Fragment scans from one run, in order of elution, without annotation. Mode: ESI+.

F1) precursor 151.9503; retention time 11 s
68.9816 956
69.9834 205
70.9794 270
82.0132 251
86.9921 999
96.9879 219
100.0237 207
105.0030 402
106.0042 131
110.0095 509
128.0196 539
129.0207 112
130.0173 111
146.0297 109

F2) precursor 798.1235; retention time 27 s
132.0807 42
160.0765 999
161.0799 122
177.1030 958
178.1063 120
622.0253 50

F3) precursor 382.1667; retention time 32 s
84.9593 110
120.0806 65
124.0869 60
138.0240 58
156.0334 116
172.0042 64
174.0446 118
182.0800 89
184.0286 999
185.0329 108
202.0399 944
203.0406 80
220.0505 227
283.0950 207

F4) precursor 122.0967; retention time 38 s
77.0381 322
79.0538 326
95.0493 80
103.0538 846
104.0574 96
105.0446 89
105.0698 999
106.0732 99

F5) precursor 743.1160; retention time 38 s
105.0697 176
122.0965 163
622.0287 999
623.0328 140

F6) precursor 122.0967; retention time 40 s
77.0381 299
79.0538 400
95.0484 103
103.0540 680
104.0578 93
105.0458 80
105.0698 999
106.0732 122

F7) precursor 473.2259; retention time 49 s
116.0693 229
129.1026 69
133.0785 50
149.0723 73
167.0844 65
179.0822 58
195.0786 534
196.0787 122
213.0889 69
215.1372 48
223.0725 999
224.0765 235
294.1476 90
322.1382 148

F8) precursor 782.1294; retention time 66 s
144.0814 999
145.0843 105
161.1083 183
622.0293 178

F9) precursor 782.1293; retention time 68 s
144.0815 999
145.0844 120
161.1080 177
622.0279 143

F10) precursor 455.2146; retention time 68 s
116.0710 105
195.0777 762
196.0804 98
213.0878 68
223.0725 999
224.0754 160
232.1407 44
294.1461 66
322.1438 42

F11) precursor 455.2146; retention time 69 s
116.0712 105
166.0507 46
195.0769 915
196.0794 71
223.0727 999
224.0741 149
294.1449 82
322.1402 51

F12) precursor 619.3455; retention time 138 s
269.9373 48
289.9450 69
331.9566 137
351.9607 82
353.9585 67
393.9708 224
413.9766 137
415.9749 146
455.9894 219
475.9957 185
477.9894 360
540.0073 999
541.0041 85
558.0174 286

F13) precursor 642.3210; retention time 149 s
70.0639 193
72.0792 293
171.1507 999
175.1209 454
195.0798 173
199.1452 745
213.0887 184
214.1195 198
313.1881 221
402.2484 330
486.2305 497
486.7321 220
543.2514 250
543.7511 299

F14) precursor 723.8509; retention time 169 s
72.0789 82
136.0761 419
175.1185 65
186.1232 78
214.1181 137
235.1448 999
236.1478 107
263.1395 771
264.1437 126
362.2099 142
486.2295 216
486.7346 166
543.2522 103
723.8464 81

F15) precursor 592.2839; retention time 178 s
120.0803 441
136.0759 999
137.0787 130
171.0775 92
187.0729 105
189.0857 140
199.0733 103
215.1031 118
219.1518 148
223.1071 151
244.1660 512
362.1356 116
362.1715 147
558.2900 191

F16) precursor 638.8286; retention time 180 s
86.0962 573
129.1031 241
130.0867 327
147.1144 336
157.1343 999
185.1292 571
240.0998 226
241.0821 217
243.1108 289
258.1106 318
260.1990 314
369.1429 360
407.2659 378
536.3080 222

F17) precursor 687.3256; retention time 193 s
104.0537 289
159.0593 303
189.0712 147
206.1181 295
231.1718 180
234.1139 261
261.1235 154
267.1164 378
288.1412 138
293.0974 999
294.1005 212
392.1641 206
456.7266 280
523.2575 148

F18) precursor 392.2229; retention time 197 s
86.0957 87
110.0721 281
120.0804 999
121.0848 101
127.0887 108
129.1023 91
130.0860 93
147.1142 217
158.0945 90
165.1046 105
167.0811 128
175.1180 119
195.0859 143
212.1024 131

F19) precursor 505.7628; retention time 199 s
120.0808 601
121.0841 72
199.1086 59
215.1408 63
227.1042 57
255.0661 999
256.0695 146
258.1452 50
267.1498 123
276.1576 46
373.2095 151

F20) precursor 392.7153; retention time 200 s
86.0954 59
103.0539 58
120.0805 999
121.0844 61
129.1025 78
130.0859 106
147.1129 142
187.1449 137
203.1040 50
213.0889 81
215.1404 47
249.1241 76
294.1815 60
313.1507 47

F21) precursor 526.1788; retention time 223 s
369.1765 59
387.1835 99
405.1963 64
423.2008 47
467.1441 46
485.1509 687
486.1564 160
487.1570 56
503.1612 999
504.1647 314
505.1627 76
521.1706 54

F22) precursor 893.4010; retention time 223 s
271.2059 156
295.2048 42
313.2160 82
331.2273 999
332.2326 207
349.2387 414
350.2423 108

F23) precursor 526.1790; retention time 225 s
369.1737 47
387.1839 74
405.1976 78
423.2053 42
467.1376 67
485.1521 500
486.1541 108
487.1570 44
503.1625 999
504.1658 196
505.1613 86

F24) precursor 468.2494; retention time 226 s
285.1611 222
343.1649 222
344.1737 999
345.1768 240
466.2772 48
468.2464 59

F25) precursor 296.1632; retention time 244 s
96.0785 139
110.0610 357
124.0755 999
125.0842 440
136.0757 248
164.0717 317
211.1223 380
212.1290 125
225.1348 197
270.1361 147
271.1429 119
283.1445 220
285.1619 787
286.1645 133

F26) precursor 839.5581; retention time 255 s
215.1408 379
286.1768 320
298.2141 151
310.2164 148
328.2238 311
381.2505 151
399.2614 610
484.3487 180
494.3344 386
512.3458 999
513.3492 343
607.4219 222
625.4286 756
626.4282 247

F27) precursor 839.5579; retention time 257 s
215.1394 311
227.1746 177
286.1758 340
310.2101 153
328.2258 367
399.2612 572
400.2637 215
441.3077 170
494.3346 373
512.3428 999
513.3458 280
607.4137 291
625.4259 562
626.4319 297

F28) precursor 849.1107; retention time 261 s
271.0622 706
272.0659 155
309.0091 303
327.0186 288
345.0313 285
346.0333 121
363.0402 408
364.0440 70
464.2829 169
579.0624 999
580.0611 420
581.0629 111
597.0672 650
598.0736 277

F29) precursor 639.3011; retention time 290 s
209.1329 117
301.1560 999
302.1603 196
329.1502 300
401.1715 128
413.1729 153
414.1768 101
429.1660 999
430.1690 164
431.1846 592
432.1853 262
516.2337 457
517.2437 88
639.3023 268

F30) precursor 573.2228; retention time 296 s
166.0869 284
283.0620 275
284.0651 55
448.1398 999
449.1439 316
450.1454 58

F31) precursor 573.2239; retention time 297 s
166.0870 281
283.0605 240
448.1396 999
449.1431 349

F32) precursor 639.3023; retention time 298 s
301.1555 999
302.1578 134
429.1688 59
431.1795 173
432.1839 70
579.2766 41
639.3039 90

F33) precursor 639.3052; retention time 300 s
182.0813 122
213.1615 66
291.1417 60
301.1547 999
302.1594 207
303.1629 59
339.2749 126
413.1719 178
414.1756 56
431.1844 694
432.1844 151
520.3387 134
521.3404 81
602.0400 87

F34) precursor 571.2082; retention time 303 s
446.1259 97
447.1312 999
448.1375 475
449.1365 107
571.2040 190

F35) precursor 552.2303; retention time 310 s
357.2793 107
395.2271 885
396.2286 215
413.2373 964
414.2419 265
431.2486 338
493.1928 994
494.1979 228
511.2034 999
512.2081 285
513.2053 117
529.2141 631
530.2163 153
547.2214 124

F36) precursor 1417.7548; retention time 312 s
339.2702 53
357.2802 999
358.2840 235
375.2900 225
376.2935 55
767.5798 71
847.5367 49
865.5468 52

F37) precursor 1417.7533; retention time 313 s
339.2706 52
357.2798 999
358.2838 254
375.2909 224
376.2944 61
767.5803 70
865.5455 43

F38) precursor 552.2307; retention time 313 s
357.2780 98
395.2289 846
396.2305 223
413.2365 999
414.2422 315
431.2488 372
432.2525 94
493.1937 819
494.1959 217
511.2036 997
512.2075 271
529.2149 767
530.2171 244
547.2258 158

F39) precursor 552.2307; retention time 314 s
357.2809 115
395.2269 814
396.2296 285
413.2370 999
414.2424 240
431.2465 280
449.2588 103
493.1942 822
494.1960 231
511.2056 963
512.2060 236
529.2158 786
530.2209 209
547.2233 103

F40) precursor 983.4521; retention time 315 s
357.2815 141
397.2717 999
398.2744 274
413.2504 61
511.2083 225
517.2222 119
529.2162 324
530.2183 114
547.2224 94
787.5184 160
885.4855 962
886.4874 402
887.4920 192
888.4937 69

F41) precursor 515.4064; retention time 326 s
85.0282 243
157.0508 458
395.2302 195
413.2374 909
429.2328 262
431.2463 999
432.2499 182
447.2426 381
449.2593 866
465.2519 686
466.2568 171
467.2675 581
495.2605 158
515.4054 968

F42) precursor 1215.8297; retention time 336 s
821.5233 356
822.5267 191
823.5383 999
824.5428 488
825.5431 138
826.5477 45

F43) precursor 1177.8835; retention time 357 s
339.2697 61
357.2804 999
358.2835 266
375.2906 180
376.2943 49
785.5911 138
786.5948 77

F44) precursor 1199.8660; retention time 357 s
415.2831 999
416.2866 263
417.2896 42
433.2935 120
807.5729 169
808.5768 97

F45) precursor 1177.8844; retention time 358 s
339.2699 63
357.2806 999
358.2837 269
375.2908 181
376.2942 48
785.5916 134
786.5955 71

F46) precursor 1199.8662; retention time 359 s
413.2677 46
415.2835 999
416.2870 267
433.2940 117
807.5738 169
808.5773 91

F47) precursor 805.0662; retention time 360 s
357.2802 350
358.2837 100
413.2682 299
414.2715 79
415.2831 999
416.2870 191
433.2934 110
608.4193 56

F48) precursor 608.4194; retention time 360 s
215.1804 57
247.1691 51
275.2036 49
339.2702 43
357.2799 999
358.2847 283
413.2364 95
429.2349 135
431.2495 351
432.2520 86
447.2421 147
449.2599 359
450.2629 119
467.2689 112

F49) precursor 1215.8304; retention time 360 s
431.2554 76
821.5218 157
822.5272 118
823.5395 999
824.5422 529
825.5448 159

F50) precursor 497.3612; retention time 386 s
107.0864 63
109.1032 90
119.0865 95
121.1020 74
135.1196 61
147.1198 89
149.1331 128
161.1309 71
184.0754 77
191.1779 65
219.1764 63
263.2034 118
421.3477 83
497.3602 999

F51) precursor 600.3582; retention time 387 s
498.3728 76
559.3329 347
560.3337 152
577.3401 999
578.3477 323
579.3478 122
595.3528 405
596.3568 102

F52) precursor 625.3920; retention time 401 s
477.9896 42
540.0072 130
558.0169 41
622.0290 999
623.0316 281

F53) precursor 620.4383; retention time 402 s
289.9433 65
331.9568 88
333.9540 57
351.9594 77
353.9561 48
393.9730 240
413.9800 148
415.9724 109
455.9908 164
475.9945 172
477.9900 351
540.0059 999
541.0082 108
558.0168 326

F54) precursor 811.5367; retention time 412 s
147.1171 53
177.1101 45
399.3289 111
400.3316 84
811.5391 999

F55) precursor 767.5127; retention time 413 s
767.5122 999

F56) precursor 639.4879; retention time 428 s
321.2117 265
322.2169 64
339.2230 999
340.2274 208
357.2324 899
358.2361 198
375.2437 340
376.2447 81
639.4869 215

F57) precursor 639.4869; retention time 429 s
321.2110 220
322.2173 41
339.2227 999
340.2247 134
357.2332 990
358.2346 168
375.2425 288
376.2472 73
639.4860 214

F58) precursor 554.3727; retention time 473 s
117.0929 53
199.1309 54
353.2711 129
551.6371 154
552.3557 53
554.3727 999

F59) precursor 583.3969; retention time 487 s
283.2629 42
558.0231 59
583.3951 999

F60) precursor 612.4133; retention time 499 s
184.8880 56
185.0807 46
283.2704 45
531.2147 56
612.4137 999

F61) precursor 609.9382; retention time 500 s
283.2682 999
311.3001 407

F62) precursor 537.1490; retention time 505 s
73.0457 221
207.0342 321
223.0673 741
225.0449 431
266.9987 496
281.0504 353
282.2846 155
285.0113 748
286.0112 214
299.0628 687
355.0718 999
356.0720 492
357.0693 282
371.1030 217

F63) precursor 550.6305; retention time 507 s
73.0457 39
208.0386 33
223.0646 154
225.0441 103
266.9991 60
281.0541 57
285.0101 110
299.0650 148
300.0638 33
355.0718 231
356.0696 37
550.6281 999

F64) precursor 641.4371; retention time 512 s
184.8908 54
283.2656 172
311.2963 118
638.6064 87
641.4350 999

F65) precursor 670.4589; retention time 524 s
311.2936 65
312.3049 58
331.2135 50
670.4578 999

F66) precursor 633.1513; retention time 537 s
223.0647 31
224.0622 35
225.0630 52
283.0500 55
286.0133 31
299.0620 65
300.0646 39
301.0598 41
355.0737 73
356.0704 67
357.0714 142
358.0714 48
373.0976 33
633.1501 999

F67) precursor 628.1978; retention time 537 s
223.0657 476
225.0467 183
266.9999 255
281.0529 237
285.0116 318
299.0636 370
300.0662 110
341.0189 106
355.0717 999
356.0731 318
357.0694 198
359.0313 209
371.1026 184
429.0919 122

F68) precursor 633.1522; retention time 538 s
223.0642 57
224.0650 37
225.0609 53
266.9995 42
282.0515 43
285.0105 39
287.0078 47
299.0642 79
301.0639 39
355.0716 84
356.0728 85
357.0719 160
361.0290 42
633.1506 999

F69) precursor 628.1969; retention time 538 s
223.0653 619
224.0673 131
225.0443 213
267.0002 153
281.0526 250
285.0125 254
299.0638 506
341.0196 140
355.0708 999
356.0731 367
357.0706 224
359.0317 169
371.1021 206
429.0904 115

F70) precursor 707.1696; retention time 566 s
223.0645 29
281.0510 24
299.0623 36
301.0653 28
341.0162 22
343.0183 29
355.0772 60
356.0749 44
357.0681 105
358.0664 26
359.0330 34
373.1003 37
431.0909 23
707.1700 999

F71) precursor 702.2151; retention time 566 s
223.0659 360
225.0437 153
267.0009 132
281.0515 203
285.0118 199
299.0636 372
341.0188 241
355.0729 999
356.0727 319
357.0678 124
359.0283 280
360.0320 112
371.1038 257
429.0895 296

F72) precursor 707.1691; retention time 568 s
223.0659 29
225.0446 25
283.0513 24
286.0096 22
299.0647 33
301.0634 30
343.0200 29
355.0713 64
356.0724 63
357.0703 99
359.0294 20
372.1037 22
431.0851 22
707.1702 999

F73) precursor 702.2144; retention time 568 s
223.0665 442
225.0454 173
267.0006 128
281.0518 244
285.0121 242
299.0654 398
300.0628 117
341.0208 193
355.0717 999
356.0716 287
357.0720 176
359.0320 381
371.1022 223
429.0939 158

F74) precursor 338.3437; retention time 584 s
69.0697 589
71.0842 329
83.0869 315
95.0853 532
97.1008 715
100.0743 999
102.0908 809
111.1163 372
114.0938 521
116.1059 390
128.1050 372
135.1166 664
149.1351 386
338.3458 565

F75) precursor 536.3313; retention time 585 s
253.0433 72
281.2956 120
282.2827 999
283.2834 157
285.0103 60
299.3068 207
309.1072 297
310.1051 60
355.0715 155
363.7888 91
365.1705 163
381.8043 77
408.7873 72
421.2338 86

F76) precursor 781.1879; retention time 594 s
223.0657 111
281.0525 89
285.0107 50
299.0646 96
301.0620 90
355.0711 187
356.0733 145
357.0697 182
359.0317 49
371.1061 79
373.1030 54
429.0906 49
431.0871 56
781.1882 999

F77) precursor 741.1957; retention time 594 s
147.0665 199
149.0463 434
167.0563 246
221.0864 317
225.0454 333
239.0969 303
281.0531 671
282.0543 191
299.0637 999
300.0634 321
341.0203 402
355.0725 269
359.0307 636
415.0368 281

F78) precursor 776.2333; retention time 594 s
223.0644 296
225.0457 155
281.0539 189
285.0110 253
299.0641 376
300.0637 117
341.0203 224
355.0717 999
356.0721 382
357.0693 239
359.0324 339
360.0283 149
371.1014 323
429.0906 208

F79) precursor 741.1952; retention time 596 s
147.0656 242
149.0461 411
167.0568 262
221.0857 290
225.0444 188
239.0975 289
281.0531 639
299.0636 999
300.0646 267
341.0190 312
355.0722 346
359.0298 585
360.0304 209
415.0394 340

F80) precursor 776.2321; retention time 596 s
223.0649 300
281.0536 224
285.0103 215
299.0639 439
341.0210 213
355.0718 999
356.0738 357
357.0703 170
359.0311 324
360.0327 114
371.1021 327
372.1046 152
429.0914 247
430.0909 120

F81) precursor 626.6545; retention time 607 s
190.9041 91
289.9447 52
355.0699 56
476.9990 59
477.9981 65
478.9958 73
541.0110 205
542.0096 114
559.0218 82
622.0394 47
623.0314 999
623.9749 51
624.0349 740
625.0434 80

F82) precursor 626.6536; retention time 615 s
355.0715 48
415.9776 58
478.9884 80
541.0120 142
542.0074 100
559.0232 65
622.0365 46
623.0328 999
624.0359 743
624.4219 53
625.0381 136

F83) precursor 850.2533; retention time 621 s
223.0643 231
281.0519 186
285.0119 121
299.0638 202
341.0168 140
355.0706 999
356.0730 310
357.0712 218
359.0303 279
371.1010 384
373.1017 106
429.0898 170
430.0927 120
445.1218 138

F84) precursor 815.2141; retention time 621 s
149.0454 171
221.0843 242
225.0438 189
239.0964 260
281.0530 345
285.0112 181
299.0626 430
300.0635 135
341.0192 148
355.0716 999
356.0711 302
357.0701 148
359.0295 205
415.0398 151

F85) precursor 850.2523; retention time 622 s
223.0653 216
281.0548 174
285.0117 146
299.0639 288
341.0193 156
355.0718 999
356.0732 386
357.0674 189
359.0293 234
371.1051 340
372.1049 124
429.0927 224
430.0926 107
445.1191 114

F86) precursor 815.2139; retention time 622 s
147.0665 163
149.0457 187
221.0871 266
225.0444 153
239.0961 405
266.9985 152
281.0519 277
285.0109 174
299.0629 520
355.0721 999
356.0732 306
357.0693 224
359.0306 214
415.0381 153

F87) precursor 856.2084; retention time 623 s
223.0661 118
267.0029 111
285.0122 132
299.0682 101
355.0711 434
356.0720 389
357.0691 492
358.0710 121
360.0274 178
361.0275 123
372.1065 95
373.0998 122
431.0846 136
856.2075 999

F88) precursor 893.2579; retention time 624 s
223.0651 129
239.0960 124
281.0518 156
285.0129 134
299.0649 248
341.0227 147
355.0718 999
356.0716 262
357.0691 220
359.0299 336
371.1010 343
372.1027 132
429.0914 286
431.0880 121

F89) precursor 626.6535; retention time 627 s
190.9015 93
393.9716 84
394.9786 48
476.9994 57
477.9930 60
478.9922 112
539.9999 49
541.0049 173
542.0110 105
559.0286 83
622.0285 65
623.0305 999
624.0340 831
625.0372 100

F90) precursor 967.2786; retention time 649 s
221.0845 115
239.0968 195
285.0090 144
299.0633 190
341.0201 120
355.0712 999
356.0700 322
357.0676 152
359.0310 274
360.0283 171
371.1018 376
429.0911 396
430.0942 226
445.1226 145

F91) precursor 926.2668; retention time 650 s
223.0643 211
281.0537 118
285.0108 105
299.0634 188
341.0194 164
355.0708 999
356.0728 358
357.0701 220
359.0311 288
371.1046 377
373.1028 93
429.0895 333
430.0906 131
445.1201 109

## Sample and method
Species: Acinonyx jubatus
MS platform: maXis
Project: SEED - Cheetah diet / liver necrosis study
